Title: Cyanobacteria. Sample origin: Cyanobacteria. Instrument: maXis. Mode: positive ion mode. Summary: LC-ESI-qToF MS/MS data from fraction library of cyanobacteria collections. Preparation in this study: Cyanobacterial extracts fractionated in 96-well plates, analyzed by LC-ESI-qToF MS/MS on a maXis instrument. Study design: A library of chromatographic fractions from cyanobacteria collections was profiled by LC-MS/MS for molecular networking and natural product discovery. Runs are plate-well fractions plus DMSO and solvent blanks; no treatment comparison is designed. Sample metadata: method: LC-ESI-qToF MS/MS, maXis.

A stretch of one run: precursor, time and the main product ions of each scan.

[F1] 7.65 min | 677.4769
large (>25%): [677.480]
small (<25%): [675.382 / 521.333 / 369.227 / 362.240 / 361.234 / 343.221 / 339.245 / 339.174 / 338.240 / 337.234 / 337.160 / 335.189 / 273.163 / 207.098 / 194.035 / 193.086 / 121.103]

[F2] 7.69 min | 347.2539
large (>25%): [347.256]
small (<25%): [345.239 / 344.233 / 336.237 / 327.186 / 286.938 / 267.159 / 253.199 / 241.113 / 221.149 / 209.034 / 203.141 / 189.154 / 155.088 / 144.087 / 143.088 / 115.050 / 99.080]

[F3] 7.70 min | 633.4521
large (>25%): [633.454]
small (<25%): [631.510 / 600.398 / 571.659 / 550.212 / 548.211 / 488.203 / 451.199 / 366.148 / 361.240 / 333.149 / 329.136 / 305.172 / 277.947 / 271.157 / 189.099 / 131.080 / 119.079]

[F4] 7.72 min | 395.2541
large (>25%): [395.255]
small (<25%): [393.307 / 365.276 / 335.187 / 334.164 / 332.260 / 317.172 / 301.304 / 290.286 / 285.248 / 285.171 / 267.160 / 265.183 / 246.167 / 226.051 / 179.143 / 133.104 / 133.065]

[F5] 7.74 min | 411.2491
large (>25%): [411.251 / 366.213 / 365.208 / 341.211 / 324.205 / 283.164 / 203.104]
small (<25%): [393.238 / 353.210 / 342.211 / 325.209 / 323.198 / 284.172 / 244.139 / 243.133 / 204.107 / 163.075 / 110.033]

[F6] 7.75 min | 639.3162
large (>25%): [639.319 / 637.265 / 566.287]
small (<25%): [621.240 / 595.329 / 573.209 / 567.289 / 564.233 / 555.195 / 545.221 / 537.253 / 535.244 / 529.220 / 465.228 / 437.126 / 427.228 / 415.248 / 191.009]

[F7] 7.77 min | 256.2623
large (>25%): [256.263]
small (<25%): [238.148 / 231.053 / 220.032 / 213.922 / 197.024 / 192.097 / 189.165 / 183.099 / 183.031 / 181.103 / 179.182 / 158.931 / 137.092 / 115.054 / 105.108 / 102.094 / 95.095]

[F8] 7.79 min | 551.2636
large (>25%): [551.263]
small (<25%): [549.272 / 548.273 / 543.058 / 536.241 / 535.254 / 534.254 / 533.251 / 527.265 / 524.269 / 523.272 / 463.222 / 461.223 / 448.214 / 447.190 / 434.234 / 422.235 / 371.160]

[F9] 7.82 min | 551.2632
large (>25%): [551.265]
small (<25%): [549.398 / 549.281 / 534.257 / 533.252 / 525.271 / 523.271 / 523.226 / 522.224 / 477.257 / 466.199 / 463.207 / 460.238 / 446.205 / 408.177 / 343.221 / 341.171 / 300.275]

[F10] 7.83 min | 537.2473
large (>25%): [537.249]
small (<25%): [510.264 / 509.254 / 508.224 / 506.283 / 494.248 / 483.272 / 482.268 / 465.236 / 449.199 / 436.228 / 435.229 / 416.868 / 408.257 / 407.196 / 292.157 / 267.163 / 130.040]

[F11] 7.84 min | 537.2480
large (>25%): [537.252]
small (<25%): [535.242 / 517.720 / 509.254 / 508.213 / 503.191 / 497.701 / 482.260 / 463.205 / 449.198 / 437.239 / 435.227 / 394.206 / 371.267 / 343.695 / 339.201 / 327.196 / 165.065]

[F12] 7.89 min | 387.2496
large (>25%): [387.250 / 299.162 / 258.160 / 217.120]
small (<25%): [370.245 / 369.239 / 301.176 / 300.166 / 298.156 / 287.161 / 275.160 / 273.146 / 261.146 / 259.162 / 257.152 / 219.097 / 218.125 / 181.083]

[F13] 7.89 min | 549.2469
large (>25%): [549.249 / 521.252]
small (<25%): [547.406 / 547.353 / 522.258 / 494.253 / 493.261 / 493.215 / 433.199 / 422.233 / 421.238 / 420.223 / 329.201 / 313.186 / 311.188 / 299.197 / 294.180 / 293.176]

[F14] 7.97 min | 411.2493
large (>25%): [411.253 / 393.242 / 369.195 / 281.144 / 263.134 / 253.154 / 245.115 / 205.083 / 204.108 / 164.082 / 130.159]
small (<25%): [367.203 / 295.164 / 267.212 / 254.158 / 233.880 / 195.121 / 157.097]

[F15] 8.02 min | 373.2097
large (>25%): [373.209 / 307.223]
small (<25%): [371.252 / 371.202 / 371.168 / 370.299 / 370.267 / 339.180 / 325.200 / 315.231 / 308.228 / 289.183 / 267.123 / 228.261 / 218.131 / 173.140 / 161.133 / 147.078]

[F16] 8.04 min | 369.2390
large (>25%): [369.238]
small (<25%): [367.202 / 337.909 / 324.106 / 302.680 / 287.173 / 281.139 / 280.174 / 270.115 / 269.141 / 263.144 / 249.160 / 217.068 / 191.102 / 157.101 / 133.099 / 119.076 / 116.069]

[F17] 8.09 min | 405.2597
large (>25%): [405.262]
small (<25%): [403.285 / 385.164 / 372.658 / 362.239 / 341.204 / 339.192 / 323.187 / 313.253 / 308.229 / 307.223 / 289.180 / 260.195 / 252.127 / 180.108 / 158.966 / 130.061 / 122.066]

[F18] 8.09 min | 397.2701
large (>25%): [397.272]
small (<25%): [395.252 / 377.254 / 375.800 / 365.835 / 355.190 / 342.127 / 338.280 / 335.212 / 328.036 / 324.122 / 312.113 / 311.312 / 260.877 / 247.208 / 195.077 / 159.127 / 137.058]

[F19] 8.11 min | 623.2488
large (>25%): [623.252]
small (<25%): [621.479 / 595.261 / 563.226 / 551.276 / 537.243 / 536.243 / 535.231 / 522.211 / 521.218 / 502.229 / 492.212 / 491.208 / 485.182 / 478.234 / 477.225 / 331.194 / 307.220]

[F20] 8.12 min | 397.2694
large (>25%): [397.271]
small (<25%): [395.262 / 365.215 / 361.267 / 334.185 / 311.193 / 302.113 / 287.201 / 285.185 / 272.917 / 271.138 / 261.118 / 214.083 / 205.124 / 201.164 / 159.089 / 151.069 / 145.102]

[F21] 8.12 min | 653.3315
large (>25%): [653.333 / 349.212]
small (<25%): [609.341 / 608.328 / 593.221 / 581.323 / 580.298 / 567.299 / 566.288 / 565.285 / 563.300 / 535.322 / 466.235 / 465.228 / 421.228 / 371.248 / 350.216 / 207.116]

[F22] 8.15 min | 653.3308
large (>25%): [653.328 / 349.211]
small (<25%): [610.352 / 609.339 / 608.322 / 581.297 / 580.262 / 579.295 / 567.286 / 566.284 / 512.262 / 506.283 / 373.274 / 361.183 / 350.215 / 348.256 / 347.255 / 150.092]

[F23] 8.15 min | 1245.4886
large (>25%): [625.259 / 624.251 / 623.250]
small (<25%): [1245.499 / 626.260 / 579.278 / 536.242]

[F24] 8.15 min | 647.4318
large (>25%): [647.438 / 541.217 / 361.209 / 343.196]
small (<25%): [645.234 / 624.264 / 623.256 / 520.233 / 519.296 / 519.240 / 492.259 / 458.230 / 363.253 / 362.209 / 349.229 / 344.196 / 336.226 / 307.227]

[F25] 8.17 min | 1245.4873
large (>25%): [624.254 / 623.250]
small (<25%): [1140.432 / 794.838 / 675.437 / 626.254 / 625.252 / 605.235 / 573.783 / 566.246 / 551.281 / 536.241 / 491.237 / 435.164 / 350.216 / 297.697 / 179.065 / 171.117]

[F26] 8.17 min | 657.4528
large (>25%): [657.453]
small (<25%): [532.301 / 528.286 / 511.401 / 487.081 / 376.313 / 374.286 / 372.228 / 354.219 / 338.921 / 336.142 / 335.137 / 305.209 / 296.161 / 268.026 / 236.150 / 229.068 / 171.120]

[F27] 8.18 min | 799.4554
large (>25%): [799.456 / 711.362 / 489.247]
small (<25%): [712.375 / 688.373 / 670.363 / 669.359 / 630.340 / 629.329 / 562.265 / 561.264 / 490.245 / 433.293 / 423.195 / 359.169 / 315.106 / 301.088 / 201.034]

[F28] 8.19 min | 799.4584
large (>25%): [799.456 / 711.370]
small (<25%): [781.444 / 713.367 / 712.376 / 669.368 / 629.333 / 590.309 / 575.284 / 561.269 / 551.285 / 490.246 / 489.244 / 413.266 / 373.105 / 357.155 / 343.136 / 327.194]

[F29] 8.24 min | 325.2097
large (>25%): [325.210]
small (<25%): [323.269 / 320.195 / 288.180 / 283.891 / 263.177 / 237.118 / 205.078 / 193.055 / 153.074 / 149.133 / 145.101 / 134.040 / 132.087 / 109.104 / 107.084 / 102.092 / 95.087]

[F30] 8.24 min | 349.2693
large (>25%): [349.271]
small (<25%): [347.247 / 347.163 / 342.841 / 306.686 / 301.203 / 292.129 / 272.877 / 252.219 / 251.104 / 173.130 / 171.112 / 163.111 / 161.096 / 147.120 / 145.097 / 133.104 / 131.087]

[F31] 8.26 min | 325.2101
large (>25%): [325.211]
small (<25%): [323.256 / 323.192 / 315.762 / 304.077 / 279.226 / 277.215 / 249.190 / 249.141 / 245.108 / 242.198 / 241.193 / 220.247 / 191.058 / 180.183 / 174.136 / 153.125 / 152.116]

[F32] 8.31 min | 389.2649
large (>25%): [389.267 / 301.175 / 260.174]
small (<25%): [372.258 / 371.254 / 343.191 / 302.177 / 300.170 / 289.182 / 277.173 / 275.166 / 263.160 / 261.177 / 259.166 / 220.144 / 219.138 / 219.098 / 135.079]

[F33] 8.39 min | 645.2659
large (>25%): [645.264]
small (<25%): [631.239 / 625.472 / 606.249 / 601.299 / 581.217 / 573.247 / 533.272 / 529.590 / 512.815 / 371.257 / 365.265 / 307.218 / 289.137 / 220.097 / 165.092 / 161.992 / 61.902]

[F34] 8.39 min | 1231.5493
large (>25%): [624.287 / 623.283 / 610.275 / 609.268]
small (<25%): [1154.083 / 1124.818 / 931.068 / 755.562 / 631.273 / 625.287 / 624.231 / 623.457 / 611.278 / 605.272 / 591.268 / 591.229 / 309.127 / 158.969]

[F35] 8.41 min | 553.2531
large (>25%): [553.253]
small (<25%): [518.931 / 471.763 / 429.123 / 419.196 / 417.262 / 414.263 / 398.714 / 345.126 / 335.292 / 299.197 / 226.940 / 214.201 / 209.111 / 206.040 / 203.179 / 187.144 / 117.874]

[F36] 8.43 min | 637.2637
large (>25%): [637.265]
small (<25%): [566.273 / 564.230 / 563.227 / 538.241 / 537.244 / 536.243 / 519.238 / 501.233 / 493.217 / 492.250 / 492.212 / 491.207 / 477.227 / 476.253 / 430.920 / 362.925 / 226.947]

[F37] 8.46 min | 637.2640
large (>25%): [637.266]
small (<25%): [564.235 / 563.227 / 538.245 / 537.244 / 536.242 / 519.241 / 502.229 / 501.228 / 493.253 / 493.209 / 492.212 / 491.205 / 478.236 / 477.227 / 430.918 / 307.223 / 226.950]

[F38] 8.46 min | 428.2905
large (>25%): [428.291]
small (<25%): [421.191 / 406.141 / 379.261 / 356.158 / 347.267 / 343.199 / 318.279 / 314.127 / 229.168 / 226.120 / 215.053 / 200.231 / 199.030 / 189.170 / 144.101 / 135.116 / 113.094]

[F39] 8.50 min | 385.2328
large (>25%): [385.234]
small (<25%): [383.304 / 383.270 / 383.225 / 382.312 / 327.227 / 307.223 / 259.126 / 246.179 / 232.174 / 219.096 / 218.124 / 205.082 / 180.074 / 122.094 / 120.097 / 105.068 / 93.079]

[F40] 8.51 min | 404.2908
large (>25%): [404.290]
small (<25%): [402.290 / 402.216 / 381.088 / 366.307 / 350.721 / 350.266 / 307.223 / 307.156 / 297.288 / 289.116 / 236.067 / 209.004 / 197.125 / 190.133 / 122.092 / 121.063 / 105.075]

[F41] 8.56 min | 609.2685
large (>25%): [609.269]
small (<25%): [607.414 / 592.250 / 591.256 / 581.272 / 578.244 / 560.229 / 559.229 / 550.255 / 531.238 / 522.259 / 521.266 / 515.236 / 504.249 / 493.219 / 486.216 / 476.221 / 422.278]

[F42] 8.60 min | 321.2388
large (>25%): [321.240]
small (<25%): [319.217 / 300.679 / 292.269 / 278.108 / 274.118 / 273.116 / 263.233 / 251.117 / 245.219 / 245.100 / 234.087 / 221.220 / 165.071 / 161.116 / 152.157 / 149.132 / 137.099]

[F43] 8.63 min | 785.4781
large (>25%): [785.477]
small (<25%): [783.627 / 783.451 / 704.488 / 688.327 / 572.811 / 536.317 / 505.490 / 491.257 / 422.204 / 420.243 / 413.150 / 404.289 / 299.183 / 213.172 / 213.090 / 192.008 / 135.086]

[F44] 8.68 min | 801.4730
large (>25%): [801.474 / 714.390 / 713.386]
small (<25%): [783.468 / 715.390 / 671.369 / 631.347 / 591.314 / 564.285 / 563.280 / 492.259 / 491.259 / 423.198 / 400.138 / 399.129 / 373.108 / 301.092 / 185.043]

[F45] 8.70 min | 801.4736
large (>25%): [801.475]
small (<25%): [799.453 / 797.539 / 784.467 / 783.468 / 715.391 / 714.390 / 713.386 / 672.387 / 671.373 / 631.346 / 563.280 / 492.258 / 491.259 / 463.191 / 315.101 / 301.088 / 243.082]

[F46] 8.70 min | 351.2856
large (>25%): [351.285]
small (<25%): [349.204 / 349.169 / 348.708 / 347.222 / 312.292 / 311.238 / 289.110 / 277.178 / 265.267 / 230.925 / 227.213 / 219.221 / 194.132 / 167.072 / 160.887 / 122.059 / 97.067]

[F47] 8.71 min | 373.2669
large (>25%): [373.268]
small (<25%): [371.445 / 371.309 / 371.252 / 371.215 / 370.311 / 330.205 / 307.234 / 298.312 / 296.130 / 286.133 / 265.964 / 261.185 / 165.020 / 163.110 / 143.137 / 142.009 / 117.074]

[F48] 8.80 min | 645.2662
large (>25%): [645.266 / 537.224]
small (<25%): [643.376 / 628.246 / 627.261 / 601.271 / 582.211 / 581.220 / 573.251 / 556.232 / 555.233 / 554.253 / 539.240 / 538.226 / 533.248 / 511.245 / 387.158 / 301.208]

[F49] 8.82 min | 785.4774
large (>25%): [785.476 / 783.461 / 507.256 / 491.259]
small (<25%): [783.597 / 647.423 / 541.978 / 535.276 / 534.255 / 533.274 / 519.288 / 492.276 / 421.235 / 391.273 / 313.268 / 277.174 / 213.113 / 185.032]

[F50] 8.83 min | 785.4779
large (>25%): [785.477 / 783.456]
small (<25%): [783.573 / 589.439 / 536.280 / 535.292 / 534.278 / 533.272 / 513.192 / 507.260 / 492.265 / 491.261 / 437.178 / 391.287 / 317.210 / 279.186 / 255.071 / 122.095]

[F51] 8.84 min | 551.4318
large (>25%): [549.286 / 548.831 / 523.256 / 522.258 / 522.221 / 508.277 / 507.276 / 503.230 / 487.204 / 479.237 / 464.213 / 463.208 / 435.249 / 434.242 / 422.867 / 400.213 / 332.175 / 313.203]

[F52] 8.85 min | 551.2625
large (>25%): [551.264]
small (<25%): [549.285 / 536.266 / 522.225 / 508.278 / 507.367 / 507.270 / 464.216 / 463.286 / 463.212 / 449.202 / 436.252 / 435.255 / 435.177 / 434.246 / 370.283 / 359.180 / 295.158]

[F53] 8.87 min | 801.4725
large (>25%): [801.472 / 799.455]
small (<25%): [784.463 / 783.463 / 714.385 / 713.384 / 674.350 / 673.352 / 634.326 / 633.325 / 593.324 / 592.325 / 519.296 / 491.260 / 315.106 / 301.091 / 243.086 / 201.039]

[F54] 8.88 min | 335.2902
large (>25%): [335.290]
small (<25%): [333.281 / 333.177 / 317.104 / 316.252 / 315.740 / 315.306 / 315.241 / 313.197 / 307.739 / 296.198 / 283.117 / 265.172 / 243.206 / 192.107 / 190.995 / 177.099 / 173.135]

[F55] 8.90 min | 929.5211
large (>25%): [929.524]
small (<25%): [886.575 / 880.723 / 851.966 / 681.357 / 651.302 / 626.489 / 615.254 / 602.296 / 597.446 / 553.316 / 453.833 / 379.207 / 347.089 / 271.173 / 254.128 / 226.951 / 203.179]

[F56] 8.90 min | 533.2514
large (>25%): [533.254]
small (<25%): [531.380 / 520.261 / 517.251 / 516.247 / 515.298 / 515.244 / 507.279 / 486.204 / 474.243 / 473.239 / 461.270 / 435.255 / 434.252 / 376.302 / 266.250 / 147.101 / 105.065]

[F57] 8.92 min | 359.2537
large (>25%): [359.255]
small (<25%): [357.282 / 349.277 / 343.314 / 341.299 / 333.269 / 307.687 / 303.217 / 298.770 / 295.227 / 265.085 / 257.129 / 235.166 / 231.209 / 220.938 / 197.047 / 151.094 / 149.041]

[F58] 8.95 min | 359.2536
large (>25%): [359.254]
small (<25%): [357.273 / 357.245 / 345.182 / 339.723 / 339.217 / 330.303 / 326.214 / 321.286 / 321.236 / 293.175 / 281.696 / 277.144 / 251.132 / 219.212 / 194.016 / 185.016 / 122.092]

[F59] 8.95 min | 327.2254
large (>25%): [327.226]
small (<25%): [325.326 / 325.212 / 323.223 / 286.284 / 284.925 / 266.260 / 265.253 / 248.251 / 247.241 / 244.123 / 213.192 / 207.213 / 201.924 / 170.137 / 139.113 / 125.131 / 121.105]

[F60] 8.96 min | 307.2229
large (>25%): [307.222 / 305.246]
small (<25%): [305.163 / 305.119 / 238.905 / 201.000 / 200.856 / 183.020 / 135.114 / 132.084 / 115.965 / 57.925]
